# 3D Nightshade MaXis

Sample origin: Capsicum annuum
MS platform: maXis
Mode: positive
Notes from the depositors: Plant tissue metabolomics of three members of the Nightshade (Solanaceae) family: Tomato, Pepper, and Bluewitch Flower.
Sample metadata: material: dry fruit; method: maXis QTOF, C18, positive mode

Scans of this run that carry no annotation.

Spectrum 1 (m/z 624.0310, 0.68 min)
Mass, rel_int
331.9530, 3
393.9692, 5
415.9709, 3
455.9856, 3
475.9913, 4
477.9865, 7
540.0058, 19
558.0167, 8
622.0294, 100
624.0360, 3

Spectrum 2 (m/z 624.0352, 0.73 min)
Mass, rel_int
393.9684, 5
413.9747, 4
415.9738, 4
455.9855, 5
475.9918, 6
477.9880, 7
540.0060, 14
558.0167, 5
622.0292, 100
624.0319, 3

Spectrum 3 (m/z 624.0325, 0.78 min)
Mass, rel_int
393.9710, 6
413.9776, 3
415.9715, 3
455.9865, 5
475.9917, 4
477.9909, 4
540.0045, 16
558.0144, 5
622.0294, 100
624.0305, 4

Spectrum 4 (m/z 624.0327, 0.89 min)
Mass, rel_int
331.9528, 4
393.9712, 4
413.9750, 4
415.9693, 5
455.9866, 4
477.9897, 8
540.0052, 16
558.0158, 7
622.0284, 100
624.0327, 4

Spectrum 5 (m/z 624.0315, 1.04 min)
Mass, rel_int
331.9530, 2
373.9626, 2
393.9692, 2
415.9706, 3
475.9948, 5
477.9865, 4
540.0075, 11
558.0135, 5
622.0297, 100
624.0377, 2

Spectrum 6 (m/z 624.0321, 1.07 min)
Mass, rel_int
331.9554, 3
393.9718, 4
413.9752, 5
415.9720, 3
455.9850, 4
475.9921, 5
477.9888, 10
540.0045, 19
558.0132, 8
622.0288, 100

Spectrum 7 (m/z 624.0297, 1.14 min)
Mass, rel_int
393.9690, 4
413.9750, 5
415.9718, 4
455.9843, 5
475.9933, 5
477.9910, 6
540.0046, 15
558.0156, 4
622.0289, 100
624.0326, 4

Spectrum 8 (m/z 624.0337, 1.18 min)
Mass, rel_int
351.9609, 4
393.9699, 6
413.9763, 3
455.9875, 4
475.9942, 3
477.9897, 5
540.0058, 18
558.0159, 6
622.0285, 100
624.0289, 3

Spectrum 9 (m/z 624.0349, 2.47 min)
Mass, rel_int
393.9726, 4
413.9760, 3
415.9724, 4
455.9886, 4
475.9896, 4
477.9880, 6
540.0060, 15
558.0153, 5
622.0295, 100
624.0289, 4

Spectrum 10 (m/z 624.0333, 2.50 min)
Mass, rel_int
331.9532, 3
393.9720, 4
413.9763, 3
415.9686, 4
455.9846, 5
475.9952, 4
477.9883, 5
540.0059, 15
558.0146, 6
622.0292, 100

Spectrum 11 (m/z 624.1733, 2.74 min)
Mass, rel_int
145.0296, 3
177.0541, 13
351.9586, 3
393.9684, 5
413.9780, 4
455.9871, 4
477.9856, 8
540.0045, 15
558.0153, 6
622.0286, 100

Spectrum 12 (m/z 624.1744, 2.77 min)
Mass, rel_int
177.0533, 6
331.9522, 3
393.9701, 6
415.9742, 4
455.9907, 6
475.9964, 5
477.9865, 7
540.0062, 15
558.0163, 7
622.0291, 100

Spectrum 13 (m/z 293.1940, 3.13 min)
Mass, rel_int
189.0803, 14
193.1217, 21
194.0848, 49
211.1296, 16
212.0956, 79
230.1064, 100
231.1084, 16
239.1062, 21
248.1168, 31
257.1189, 17

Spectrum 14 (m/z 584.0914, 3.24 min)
Mass, rel_int
268.0834, 21
317.0650, 100
318.0695, 24
338.0390, 18
339.0473, 17
373.0241, 15
391.0341, 26
409.0469, 24
517.0647, 14
543.1050, 17

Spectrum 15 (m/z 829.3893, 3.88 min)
Mass, rel_int
120.0815, 9
137.0716, 9
146.0589, 10
250.1547, 100
251.1586, 19
293.1273, 6
310.1908, 12
338.1847, 10
363.0873, 9
829.3846, 9

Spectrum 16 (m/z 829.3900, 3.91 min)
Mass, rel_int
120.0803, 6
137.0709, 9
225.0988, 7
250.1548, 100
251.1577, 17
309.1206, 8
310.1901, 14
338.1845, 11
356.1952, 7
365.1037, 9

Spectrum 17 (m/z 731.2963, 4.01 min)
Mass, rel_int
107.0862, 12
145.0294, 12
177.0546, 100
178.0575, 15
201.0064, 14
219.0177, 11
237.0307, 12
489.2521, 37
523.1118, 27
583.1338, 11

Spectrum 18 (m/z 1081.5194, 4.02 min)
Mass, rel_int
111.0431, 3
129.0564, 3
145.0279, 10
177.0546, 100
178.0588, 14
231.0662, 3
287.0913, 3
305.1039, 16
306.1048, 3
323.1100, 8

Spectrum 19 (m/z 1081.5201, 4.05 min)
Mass, rel_int
107.0853, 7
117.0330, 8
145.0284, 26
145.0501, 5
177.0550, 100
178.0593, 17
231.0681, 9
243.1004, 7
305.1024, 14
323.1154, 6

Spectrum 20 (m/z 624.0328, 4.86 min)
Mass, rel_int
393.9689, 5
413.9742, 4
415.9702, 5
455.9864, 5
475.9949, 4
477.9881, 8
540.0065, 14
558.0159, 4
622.0291, 100
624.0305, 3

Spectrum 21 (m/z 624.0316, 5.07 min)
Mass, rel_int
393.9713, 4
413.9763, 4
415.9706, 3
455.9874, 5
475.9901, 5
477.9897, 5
540.0038, 15
541.0067, 4
558.0140, 5
622.0283, 100

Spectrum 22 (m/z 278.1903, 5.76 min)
Mass, rel_int
152.1065, 8
224.1284, 100
225.1295, 15
250.1465, 9
278.1872, 5

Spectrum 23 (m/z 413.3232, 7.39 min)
Mass, rel_int
172.0600, 16
413.3229, 100

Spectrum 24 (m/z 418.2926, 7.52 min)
Mass, rel_int
195.0638, 4
306.1659, 16
418.2926, 100

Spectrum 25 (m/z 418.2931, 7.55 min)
Mass, rel_int
304.1549, 4
306.1651, 13
307.1710, 4
416.2739, 3
418.2920, 100

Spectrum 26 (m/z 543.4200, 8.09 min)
Mass, rel_int
156.0654, 10
185.0825, 5
258.1319, 9
370.2534, 18
371.2661, 5
482.3811, 9
483.3900, 6
543.4227, 100

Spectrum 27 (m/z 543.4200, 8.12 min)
Mass, rel_int
139.0746, 9
156.0646, 6
167.0712, 8
185.0800, 18
198.0769, 5
258.1321, 10
370.2582, 17
482.3828, 11
483.3811, 8
543.4217, 100

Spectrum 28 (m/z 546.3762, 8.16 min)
Mass, rel_int
183.0669, 19
185.0801, 9
377.1961, 9
434.2491, 8
489.3164, 16
490.3107, 8
543.4218, 18
544.3597, 24
544.4278, 9
546.3757, 100

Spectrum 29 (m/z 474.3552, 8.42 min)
Mass, rel_int
183.0659, 2
362.2289, 17
363.2331, 7
471.3708, 2
472.3678, 2
474.3549, 100

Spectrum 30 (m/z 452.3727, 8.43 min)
Mass, rel_int
136.1127, 19
150.0908, 8
155.1066, 8
164.1070, 12
182.1167, 12
210.1134, 39
228.1236, 10
301.1415, 20
413.2654, 100
414.2699, 18
